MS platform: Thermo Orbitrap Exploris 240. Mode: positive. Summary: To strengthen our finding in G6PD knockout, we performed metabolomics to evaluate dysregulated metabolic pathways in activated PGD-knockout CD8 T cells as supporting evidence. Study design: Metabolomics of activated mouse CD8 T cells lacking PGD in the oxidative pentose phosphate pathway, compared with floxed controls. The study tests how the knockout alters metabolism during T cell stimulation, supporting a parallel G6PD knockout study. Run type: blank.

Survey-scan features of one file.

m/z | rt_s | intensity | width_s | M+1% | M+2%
351.158 | 938 | 9.2e3 | 108 | - | -
300.122 | 938 | 6.9e3 | 121 | - | -
283.185 | 938 | 5.8e3 | 11 | - | -
134.044 | 940 | 6.6e3 | 14 | - | -
300.957 | 941 | 1.7e4 | 300 | - | -
449.337 | 941 | 8.6e3 | 138 | - | -
167.048 | 941 | 8.0e3 | 58 | - | -
398.934 | 941 | 6.8e3 | 17 | - | -
158.165 | 941 | 6.1e3 | 17 | - | -
179.106 | 941 | 5.1e3 | 6 | - | -
384.895 | 943 | 2.1e4 | 147 | - | -
205.143 | 943 | 8.4e3 | 275 | - | -
564.359 | 943 | 6.6e3 | 136 | - | -
216.016 | 943 | 6.4e3 | 8 | - | -
316.865 | 943 | 5.8e3 | 16 | - | -
220.925 | 944 | 5.6e4 | 149 | - | -
158.086 | 944 | 3.7e4 | 95 | - | -
360.858 | 944 | 1.6e4 | 167 | - | -
128.953 | 944 | 1.5e4 | 12 | - | -
242.907 | 944 | 9.4e3 | 128 | - | -
176.996 | 944 | 8.4e3 | 208 | - | -
283.115 | 944 | 8.0e3 | 136 | - | -
440.890 | 944 | 7.5e3 | 113 | - | -
213.159 | 944 | 5.8e3 | 22 | - | -
234.918 | 944 | 5.5e3 | 12 | - | -
164.930 | 946 | 3.6e4 | 55 | - | -
404.865 | 946 | 1.1e4 | 147 | - | -
462.806 | 946 | 7.8e3 | 46 | - | -
500.792 | 946 | 6.5e3 | 14 | - | -
542.838 | 946 | 6.3e3 | 12 | - | -
244.962 | 946 | 6.2e3 | 12 | - | -
173.078 | 947 | 1.0e5 | 110 | - | -
432.280 | 947 | 6.4e4 | 336 | - | -
300.891 | 947 | 5.2e4 | 66 | - | -
239.141 | 947 | 3.0e4 | 64 | - | -
440.824 | 947 | 1.8e4 | 58 | - | -
340.884 | 947 | 1.3e4 | 65 | - | -
318.264 | 947 | 9.6e3 | 346 | - | -
504.853 | 947 | 7.9e3 | 41 | - | -
484.831 | 947 | 7.2e3 | 63 | - | -
